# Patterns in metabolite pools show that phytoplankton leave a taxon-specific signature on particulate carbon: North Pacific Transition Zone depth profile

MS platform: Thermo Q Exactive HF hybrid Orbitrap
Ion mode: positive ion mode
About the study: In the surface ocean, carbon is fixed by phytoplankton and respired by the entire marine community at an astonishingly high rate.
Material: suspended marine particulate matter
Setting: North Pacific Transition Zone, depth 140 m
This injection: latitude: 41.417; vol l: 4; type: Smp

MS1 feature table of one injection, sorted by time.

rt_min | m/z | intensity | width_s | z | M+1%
6.25 | 316.284 | 3.8e4 | 94 | - | -
6.25 | 161.096 | 3.8e4 | 47 | - | -
6.27 | 311.020 | 4.0e4 | 49 | - | -
6.27 | 187.097 | 3.7e4 | 13 | - | -
6.27 | 211.300 | 3.4e4 | 12 | - | -
6.30 | 259.255 | 4.9e4 | 78 | - | -
6.30 | 98.080 | 4.3e4 | 40 | - | -
6.30 | 147.055 | 3.4e4 | 20 | - | -
6.30 | 326.925 | 3.3e4 | 19 | - | -
6.31 | 328.202 | 3.6e4 | 18 | - | -
6.31 | 100.051 | 3.4e4 | 26 | - | -
6.34 | 425.178 | 5.7e4 | 104 | - | -
6.34 | 279.019 | 3.4e4 | 25 | - | -
6.36 | 331.201 | 4.2e4 | 5 | - | -
6.36 | 283.165 | 3.7e4 | 39 | - | -
6.37 | 182.129 | 4.8e4 | 265 | - | -
6.39 | 60.081 | 3.8e4 | 57 | - | -
6.39 | 194.104 | 3.5e4 | 15 | - | -
6.40 | 148.039 | 3.9e4 | 26 | - | -
6.42 | 396.037 | 3.6e4 | 17 | - | -
6.45 | 94.547 | 8.8e4 | 45 | - | -
6.45 | 155.081 | 6.4e4 | 113 | - | -
6.45 | 115.059 | 3.9e4 | 5 | - | -
6.46 | 336.147 | 3.4e4 | 23 | - | -
6.48 | 195.123 | 5.5e4 | 49 | - | -
6.48 | 313.996 | 3.8e4 | 5 | - | -
6.49 | 133.076 | 3.5e4 | 11 | - | -
6.51 | 176.118 | 4.5e4 | 136 | - | -
6.52 | 150.077 | 1.0e5 | 17 | - | -
6.52 | 198.099 | 9.0e4 | 27 | - | -
6.52 | 240.142 | 8.3e4 | 88 | - | -
6.52 | 256.165 | 6.5e4 | 205 | - | -
6.52 | 362.067 | 4.1e4 | 23 | - | -
6.52 | 233.140 | 3.7e4 | 7 | - | -
6.52 | 284.294 | 3.6e4 | 5 | - | -
6.52 | 203.129 | 3.2e4 | 25 | - | -
6.54 | 210.160 | 1.3e5 | 362 | - | -
6.54 | 197.128 | 6.2e4 | 91 | - | -
6.54 | 225.123 | 4.2e4 | 104 | - | -
6.54 | 284.197 | 4.1e4 | 36 | - | -
6.54 | 421.233 | 3.3e4 | 7 | - | -
6.56 | 168.088 | 3.7e4 | 26 | - | -
6.57 | 394.189 | 4.5e4 | 74 | - | -
6.57 | 251.985 | 4.0e4 | 15 | - | -
6.57 | 155.118 | 3.8e4 | 46 | - | -
6.57 | 311.020 | 3.5e4 | 9 | - | -
6.57 | 353.352 | 3.5e4 | 47 | - | -
6.57 | 95.086 | 3.3e4 | 12 | - | -
6.59 | 124.112 | 3.8e4 | 60 | - | -
6.60 | 242.284 | 3.6e4 | 23 | - | -
6.60 | 331.201 | 3.4e4 | 15 | - | -
6.62 | 75.056 | 9.1e4 | 459 | - | -
6.62 | 115.123 | 4.2e4 | 43 | - | -
6.63 | 102.034 | 3.6e4 | 13 | - | -
6.65 | 439.186 | 6.7e4 | 16 | - | -
6.65 | 115.059 | 4.2e4 | 12 | - | -
6.65 | 176.093 | 4.2e4 | 39 | - | -
6.65 | 330.264 | 4.1e4 | 43 | - | -
6.65 | 210.124 | 3.6e4 | 7 | - | -
6.66 | 225.207 | 1.8e5 | 256 | - | -
6.66 | 154.086 | 4.4e4 | 48 | - | -
6.66 | 301.176 | 3.7e4 | 14 | - | -
6.66 | 167.101 | 3.7e4 | 10 | - | -
6.66 | 226.107 | 3.6e4 | 25 | - | -
6.66 | 240.123 | 3.4e4 | 32 | - | -
6.68 | 211.144 | 5.1e4 | 83 | - | -
6.68 | 467.134 | 4.5e4 | 91 | - | -
6.68 | 177.077 | 4.5e4 | 110 | - | -
6.68 | 191.129 | 4.1e4 | 23 | - | -
6.68 | 122.097 | 3.8e4 | 49 | - | -
6.69 | 130.134 | 4.4e4 | 52 | - | -
6.69 | 230.103 | 4.1e4 | 30 | - | -
6.69 | 163.033 | 3.6e4 | 22 | - | -
6.69 | 209.103 | 3.4e4 | 9 | - | -
6.69 | 194.104 | 3.3e4 | 7 | - | -
6.71 | 111.075 | 4.1e4 | 26 | - | -
6.71 | 288.144 | 3.5e4 | 30 | - | -
6.72 | 238.107 | 1.5e5 | 22 | - | -
6.72 | 244.118 | 4.8e4 | 107 | - | -
6.72 | 299.160 | 4.4e4 | 37 | - | -
6.72 | 105.045 | 4.4e4 | 84 | - | -
6.72 | 218.129 | 4.2e4 | 66 | - | -
6.72 | 136.062 | 4.0e4 | 49 | - | -
6.72 | 245.150 | 3.8e4 | 4 | - | -
6.74 | 226.211 | 3.8e4 | 5 | - | -
6.75 | 227.537 | 4.2e4 | 42 | - | -
6.75 | 93.045 | 3.9e4 | 32 | - | -
6.77 | 95.024 | 1.9e5 | 633 | - | -
6.77 | 399.911 | 7.4e4 | 91 | - | -
6.77 | 380.173 | 6.0e4 | 256 | - | -
6.77 | 329.125 | 6.0e4 | 30 | - | -
6.77 | 256.300 | 5.6e4 | 43 | - | -
6.77 | 202.108 | 5.4e4 | 104 | - | -
6.77 | 168.088 | 4.5e4 | 14 | - | -
6.77 | 311.020 | 3.3e4 | 8 | - | -
6.78 | 206.035 | 4.6e4 | 18 | - | -
6.78 | 145.097 | 4.4e4 | 65 | - | -
6.78 | 156.102 | 4.2e4 | 10 | - | -
6.78 | 166.117 | 3.9e4 | 11 | - | -
6.78 | 238.914 | 3.5e4 | 7 | - | -
6.78 | 284.197 | 3.3e4 | 12 | - | -
6.80 | 179.024 | 1.1e5 | 18 | - | -
6.80 | 96.058 | 7.4e4 | 146 | - | -
6.81 | 326.056 | 1.2e5 | 20 | - | -
6.81 | 212.139 | 1.0e5 | 25 | - | -
6.81 | 315.158 | 6.5e4 | 120 | - | -
6.81 | 519.935 | 4.0e4 | 14 | - | -
6.81 | 100.051 | 4.0e4 | 29 | - | -
6.81 | 211.108 | 3.5e4 | 19 | - | -
6.83 | 331.201 | 4.8e4 | 21 | - | -
6.83 | 463.046 | 4.1e4 | 11 | - | -
6.83 | 186.222 | 3.5e4 | 16 | - | -
6.84 | 127.073 | 1.9e5 | 13 | - | -
6.84 | 401.125 | 1.5e5 | 17 | - | -
6.84 | 429.004 | 1.5e5 | 19 | - | -
6.84 | 181.097 | 6.3e4 | 232 | - | -
6.84 | 126.055 | 4.6e4 | 30 | - | -
6.84 | 155.093 | 3.5e4 | 5 | - | -
6.86 | 245.117 | 1.6e5 | 14 | - | -
6.86 | 285.144 | 7.4e4 | 28 | - | -
6.86 | 225.021 | 4.3e4 | 6 | - | -
6.86 | 154.072 | 3.3e4 | 16 | - | -
6.87 | 94.546 | 1.5e5 | 19 | - | -
6.87 | 76.125 | 3.3e4 | 7 | - | -
6.90 | 328.624 | 1.2e5 | 129 | - | -
6.90 | 181.022 | 5.6e4 | 19 | - | -
6.90 | 490.057 | 4.4e4 | 13 | - | -
6.92 | 104.107 | 9.4e4 | 17 | - | -
6.92 | 117.102 | 6.7e4 | 24 | - | -
6.92 | 517.937 | 4.0e4 | 16 | - | -
6.92 | 203.129 | 3.7e4 | 8 | - | -
6.92 | 90.055 | 3.5e4 | 49 | - | -
6.93 | 120.066 | 3.8e4 | 5 | - | -
6.93 | 161.096 | 3.6e4 | 5 | - | -
6.93 | 132.138 | 3.6e4 | 21 | - | -
6.93 | 206.046 | 3.5e4 | 8 | - | -
6.95 | 102.067 | 2.0e5 | 564 | - | -
6.95 | 87.056 | 1.3e5 | 514 | - | -
6.95 | 73.077 | 9.5e4 | 8 | - | -
6.95 | 267.957 | 8.1e4 | 17 | - | -
6.95 | 431.002 | 6.9e4 | 20 | - | -
6.95 | 269.955 | 6.0e4 | 18 | - | -
6.95 | 144.077 | 5.0e4 | 20 | - | -
6.95 | 210.076 | 4.1e4 | 15 | - | -
6.95 | 64.065 | 4.0e4 | 35 | - | -
6.95 | 115.087 | 3.9e4 | 20 | - | -
6.96 | 295.117 | 1.0e5 | 99 | - | -
6.96 | 285.181 | 3.8e4 | 5 | - | -
6.98 | 227.539 | 4.2e4 | 7 | - | -
6.99 | 113.054 | 1.1e5 | 13 | - | -
7.01 | 142.123 | 4.6e4 | 23 | - | -
7.01 | 105.045 | 4.5e4 | 27 | - | -
7.01 | 167.118 | 4.0e4 | 15 | - | -
7.01 | 93.045 | 3.8e4 | 24 | - | -
7.04 | 115.050 | 5.6e4 | 81 | - | -
7.04 | 323.138 | 5.6e4 | 12 | - | -
7.04 | 91.095 | 4.7e4 | 209 | - | -
7.04 | 173.128 | 3.7e4 | 27 | - | -
7.04 | 133.076 | 3.5e4 | 9 | - | -
7.05 | 167.081 | 6.7e4 | 110 | - | -
7.05 | 95.086 | 3.6e4 | 34 | - | -
7.05 | 153.139 | 3.5e4 | 27 | - | -
7.07 | 145.097 | 4.9e4 | 18 | - | -
7.08 | 160.097 | 2.2e5 | 21 | - | -
7.08 | 193.002 | 3.8e4 | 33 | - | -
7.08 | 249.185 | 3.3e4 | 10 | - | -
7.10 | 126.086 | 3.6e4 | 20 | - | -
7.10 | 385.196 | 3.6e4 | 26 | - | -
7.10 | 122.060 | 3.3e4 | 16 | - | -
7.11 | 329.125 | 4.7e4 | 41 | - | -
7.13 | 162.112 | 1.1e5 | 42 | - | -
7.13 | 154.072 | 3.9e4 | 18 | - | -
7.14 | 242.222 | 6.5e4 | 88 | - | -
7.14 | 279.159 | 5.0e4 | 108 | - | -
7.14 | 220.119 | 3.6e4 | 6 | - | -
7.14 | 132.077 | 3.6e4 | 13 | - | -
7.14 | 126.055 | 3.5e4 | 24 | - | -
7.16 | 94.546 | 1.8e5 | 19 | - | -
7.16 | 422.184 | 5.3e4 | 90 | - | -
7.16 | 154.086 | 4.3e4 | 25 | - | -
7.16 | 434.668 | 4.1e4 | 7 | - | -
7.16 | 149.060 | 3.8e4 | 5 | - | -
7.16 | 212.895 | 3.5e4 | 11 | - | -
7.17 | 154.061 | 4.4e4 | 17 | - | -
7.17 | 230.103 | 4.1e4 | 16 | - | -
7.17 | 130.061 | 3.4e4 | 27 | - | -
7.17 | 226.108 | 3.3e4 | 14 | - | -
7.20 | 95.044 | 2.3e5 | 59 | - | -
7.20 | 174.112 | 1.0e5 | 23 | - | -
7.20 | 103.051 | 4.2e4 | 13 | - | -
7.20 | 121.072 | 3.3e4 | 13 | - | -
7.22 | 175.086 | 4.9e4 | 16 | - | -
7.22 | 191.129 | 3.6e4 | 14 | - | -
7.22 | 285.181 | 3.4e4 | 8 | - | -
7.22 | 291.068 | 3.2e4 | 11 | - | -
7.25 | 183.073 | 5.6e4 | 63 | - | -
7.25 | 125.044 | 4.0e4 | 14 | - | -
7.25 | 148.039 | 3.8e4 | 14 | - | -
7.29 | 82.014 | 1.6e5 | 37 | - | -
7.31 | 189.123 | 1.4e5 | 20 | - | -
7.31 | 127.061 | 1.4e5 | 140 | - | -
7.31 | 446.865 | 6.4e4 | 38 | - | -
7.31 | 210.112 | 5.3e4 | 33 | - | -
7.31 | 356.279 | 5.2e4 | 23 | - | -
7.31 | 196.144 | 4.2e4 | 12 | - | -
7.32 | 182.117 | 1.3e5 | 22 | - | -
7.32 | 134.118 | 6.3e4 | 110 | - | -
7.32 | 192.123 | 6.1e4 | 20 | - | -
7.32 | 332.185 | 4.1e4 | 18 | - | -
7.32 | 251.984 | 3.8e4 | 10 | - | -
7.32 | 89.035 | 3.8e4 | 7 | - | -
7.32 | 189.062 | 3.6e4 | 8 | - | -
7.32 | 168.088 | 3.5e4 | 25 | - | -
7.32 | 111.075 | 3.4e4 | 16 | - | -
7.34 | 156.077 | 1.9e5 | 129 | - | -
7.34 | 445.151 | 1.4e5 | 66 | - | -
7.34 | 229.118 | 8.4e4 | 35 | - | -
7.34 | 313.143 | 6.0e4 | 45 | - | -
7.34 | 329.622 | 3.5e4 | 6 | - | -
7.34 | 145.097 | 3.5e4 | 4 | - | -
7.35 | 103.087 | 1.4e5 | 92 | - | -
7.35 | 105.066 | 7.7e4 | 100 | - | -
7.35 | 113.084 | 5.7e4 | 100 | - | -
7.35 | 139.098 | 5.6e4 | 274 | - | -
7.35 | 356.937 | 5.2e4 | 19 | - | -
7.35 | 96.081 | 4.9e4 | 174 | - | -
7.35 | 218.129 | 4.2e4 | 15 | - | -
7.35 | 130.050 | 4.1e4 | 14 | - | -
7.35 | 259.255 | 3.8e4 | 8 | - | -
7.37 | 122.071 | 2.0e5 | 500 | - | -
7.37 | 86.097 | 1.5e5 | 17 | - | -
7.37 | 73.077 | 7.3e4 | 31 | - | -
7.37 | 115.087 | 6.2e4 | 7 | - | -
7.37 | 165.077 | 6.2e4 | 13 | - | -
7.37 | 100.059 | 6.1e4 | 173 | - | -
7.37 | 285.181 | 5.3e4 | 26 | - | -
7.37 | 222.149 | 4.1e4 | 7 | - | -
7.38 | 128.082 | 2.3e5 | 108 | - | -
7.38 | 125.090 | 1.3e5 | 307 | - | -
7.38 | 142.069 | 9.4e4 | 16 | - | -
7.38 | 102.034 | 7.0e4 | 13 | - | -
7.38 | 219.124 | 5.7e4 | 33 | - | -
7.38 | 136.021 | 4.3e4 | 9 | - | -
7.40 | 118.181 | 1.4e5 | 15 | - | -
7.40 | 274.151 | 9.3e4 | 112 | - | -
7.40 | 339.608 | 6.6e4 | 29 | - | -
7.40 | 166.050 | 6.5e4 | 29 | - | -
7.40 | 115.123 | 5.2e4 | 26 | - | -
7.40 | 117.967 | 5.2e4 | 6 | - | -
7.40 | 373.962 | 4.7e4 | 48 | - | -
7.40 | 214.126 | 4.6e4 | 51 | - | -
7.40 | 396.037 | 4.2e4 | 54 | - | -
7.40 | 394.189 | 4.0e4 | 8 | - | -
7.41 | 444.867 | 1.9e5 | 77 | - | -
7.41 | 274.057 | 1.5e5 | 147 | - | -
7.41 | 60.081 | 6.7e4 | 159 | - | -
7.41 | 249.123 | 6.2e4 | 34 | - | -
7.41 | 323.174 | 6.0e4 | 97 | - | -
7.41 | 114.055 | 5.1e4 | 194 | - | -
7.41 | 299.160 | 5.1e4 | 34 | - | -
7.41 | 147.977 | 4.8e4 | 110 | - | -
7.41 | 178.986 | 3.6e4 | 9 | - | -
7.41 | 211.108 | 3.4e4 | 8 | - | -
7.43 | 118.418 | 1.9e5 | 10 | - | -
7.43 | 199.093 | 9.8e4 | 15 | - | -
7.43 | 176.139 | 9.5e4 | 16 | - | -
7.43 | 456.884 | 8.5e4 | 27 | - | -
7.43 | 275.143 | 6.7e4 | 27 | - | -
7.43 | 210.076 | 5.5e4 | 20 | - | -
7.43 | 163.087 | 5.4e4 | 199 | - | -
7.43 | 105.045 | 5.0e4 | 17 | - | -
7.43 | 152.118 | 4.8e4 | 284 | - | -
7.43 | 108.056 | 4.6e4 | 128 | - | -
7.43 | 183.113 | 4.1e4 | 11 | - | -
7.43 | 398.993 | 3.8e4 | 9 | - | -
7.45 | 88.051 | 7.3e4 | 354 | - | -
7.45 | 153.066 | 7.0e4 | 26 | - | -
7.45 | 238.914 | 5.7e4 | 94 | - | -
7.45 | 353.352 | 5.5e4 | 21 | - | -
7.45 | 354.051 | 5.1e4 | 185 | - | -
7.45 | 167.118 | 3.9e4 | 13 | - | -
7.46 | 172.097 | 1.2e5 | 18 | - | -
7.46 | 100.051 | 5.9e4 | 37 | - | -
7.46 | 446.169 | 5.5e4 | 15 | - | -
7.46 | 400.973 | 4.8e4 | 15 | - | -
7.46 | 212.894 | 4.7e4 | 7 | - | -
7.46 | 199.181 | 4.1e4 | 31 | - | -
7.48 | 117.992 | 1.2e5 | 10 | - | -
7.48 | 158.154 | 9.7e4 | 26 | - | -
7.48 | 243.593 | 6.5e4 | 50 | - | -
7.49 | 126.077 | 1.2e5 | 271 | - | -
7.49 | 150.058 | 1.1e5 | 16 | - | -
7.49 | 235.165 | 9.2e4 | 15 | - | -
7.49 | 257.099 | 8.1e4 | 9 | - | -
7.49 | 153.033 | 6.2e4 | 22 | - | -
7.49 | 302.138 | 5.6e4 | 351 | - | -
7.49 | 326.925 | 5.5e4 | 5 | - | -
7.49 | 156.102 | 5.4e4 | 54 | - | -
7.49 | 134.102 | 5.4e4 | 16 | - | -
7.49 | 291.068 | 5.4e4 | 63 | - | -
7.49 | 154.061 | 5.1e4 | 13 | - | -
7.49 | 216.124 | 4.5e4 | 159 | - | -
7.49 | 215.103 | 4.4e4 | 15 | - | -
7.49 | 239.149 | 3.7e4 | 9 | - | -
7.49 | 302.031 | 3.4e4 | 8 | - | -
7.50 | 118.154 | 1.9e5 | 9 | - | -
7.50 | 129.077 | 9.0e4 | 191 | - | -
7.50 | 102.055 | 8.5e4 | 17 | - | -
7.50 | 411.988 | 4.6e4 | 13 | - | -
7.50 | 243.134 | 3.3e4 | 9 | - | -
7.52 | 117.756 | 2.2e5 | 15 | - | -
7.52 | 118.418 | 2.2e5 | 5 | - | -
7.52 | 97.992 | 1.2e5 | 29 | - | -
7.52 | 385.197 | 5.6e4 | 53 | - | -
7.52 | 137.107 | 5.4e4 | 123 | - | -
7.52 | 211.300 | 4.3e4 | 33 | - | -
7.54 | 118.020 | 1.2e5 | 5 | - | -
7.54 | 107.072 | 1.0e5 | 17 | - | -
7.54 | 424.186 | 9.1e4 | 51 | - | -
7.54 | 227.536 | 7.9e4 | 23 | - | -
7.54 | 421.200 | 5.6e4 | 93 | - | -
7.54 | 261.160 | 5.4e4 | 16 | - | -
7.54 | 251.985 | 4.8e4 | 72 | - | -
7.54 | 126.091 | 4.7e4 | 44 | - | -
7.55 | 236.073 | 5.7e4 | 8 | - | -
7.55 | 210.112 | 5.3e4 | 56 | - | -
7.55 | 236.910 | 5.1e4 | 72 | - | -
7.55 | 169.108 | 4.9e4 | 43 | - | -
7.55 | 130.050 | 4.0e4 | 7 | - | -
7.57 | 242.150 | 1.2e5 | 17 | - | -
7.57 | 357.098 | 5.4e4 | 31 | - | -
7.57 | 161.096 | 4.2e4 | 7 | - | -
7.57 | 152.118 | 3.9e4 | 20 | - | -
7.57 | 173.128 | 3.7e4 | 15 | - | -
7.57 | 95.546 | 3.5e4 | 5 | - | -
7.58 | 74.061 | 1.8e5 | 128 | - | -
7.58 | 165.077 | 3.7e4 | 28 | - | -
7.60 | 153.066 | 6.4e4 | 73 | - | -
7.60 | 175.087 | 4.6e4 | 27 | - | -
7.60 | 136.076 | 4.3e4 | 7 | - | -
7.60 | 131.163 | 3.9e4 | 6 | - | -
7.61 | 195.088 | 7.5e4 | 116 | - | -
7.61 | 63.058 | 5.5e4 | 189 | - | -
7.61 | 166.109 | 4.6e4 | 19 | - | -
7.61 | 64.065 | 3.8e4 | 44 | - | -
7.61 | 230.103 | 3.3e4 | 9 | - | -
7.61 | 221.023 | 3.3e4 | 4 | - | -
7.63 | 117.066 | 1.6e5 | 590 | - | -
7.63 | 183.077 | 7.3e4 | 25 | - | -
7.63 | 578.274 | 7.1e4 | 78 | - | -
7.63 | 145.076 | 5.2e4 | 49 | - | -
7.63 | 422.184 | 5.1e4 | 73 | - | -
7.63 | 115.087 | 4.7e4 | 18 | - | -
7.63 | 132.077 | 4.4e4 | 53 | - | -
7.63 | 197.128 | 3.9e4 | 20 | - | -
7.63 | 108.056 | 3.8e4 | 14 | - | -
7.64 | 184.030 | 3.7e4 | 9 | - | -
7.66 | 182.129 | 4.9e4 | 43 | - | -
7.66 | 149.071 | 4.3e4 | 14 | - | -
7.67 | 144.077 | 4.6e4 | 24 | - | -
7.67 | 268.104 | 4.0e4 | 14 | - | -
7.69 | 141.102 | 4.5e4 | 78 | - | -
7.69 | 146.081 | 3.9e4 | 31 | - | -
7.69 | 189.002 | 3.4e4 | 9 | - | -
7.72 | 152.057 | 9.5e4 | 14 | - | -
7.72 | 150.066 | 6.5e4 | 37 | - | -
7.72 | 244.118 | 4.6e4 | 114 | - | -
7.72 | 154.061 | 3.9e4 | 6 | - | -
7.72 | 211.144 | 3.6e4 | 10 | - | -
7.73 | 277.088 | 1.4e5 | 108 | - | -
7.73 | 294.097 | 5.2e4 | 124 | - | -
7.73 | 130.134 | 5.0e4 | 51 | - | -
7.73 | 202.108 | 4.5e4 | 20 | - | -
7.73 | 196.144 | 3.8e4 | 16 | - | -
7.73 | 394.189 | 3.3e4 | 15 | - | -
7.75 | 193.020 | 1.1e5 | 15 | - | -
7.75 | 485.132 | 5.7e4 | 24 | - | -
7.75 | 167.046 | 4.6e4 | 12 | - | -
7.75 | 249.123 | 4.4e4 | 29 | - | -
7.75 | 163.087 | 4.3e4 | 72 | - | -
7.76 | 176.092 | 1.2e5 | 19 | - | -
7.76 | 107.049 | 4.4e4 | 12 | - | -
7.76 | 163.075 | 4.4e4 | 20 | - | -
7.78 | 190.050 | 4.6e4 | 11 | - | -
7.78 | 126.055 | 4.0e4 | 25 | - | -
7.78 | 236.073 | 3.9e4 | 26 | - | -
7.78 | 156.991 | 3.8e4 | 11 | - | -
7.78 | 245.150 | 3.8e4 | 14 | - | -
7.78 | 156.138 | 3.7e4 | 16 | - | -
7.78 | 138.089 | 3.6e4 | 16 | - | -
7.78 | 373.962 | 3.3e4 | 12 | - | -
7.79 | 143.067 | 1.3e5 | 57 | - | -
7.79 | 356.938 | 6.0e4 | 37 | - | -
7.79 | 164.118 | 5.6e4 | 34 | - | -
7.79 | 272.091 | 4.4e4 | 12 | - | -
7.79 | 281.149 | 4.0e4 | 22 | - | -
7.79 | 91.095 | 3.9e4 | 78 | - | -
7.79 | 85.051 | 3.6e4 | 20 | - | -
7.79 | 149.060 | 3.6e4 | 15 | - | -
7.79 | 92.131 | 3.3e4 | 12 | - | -
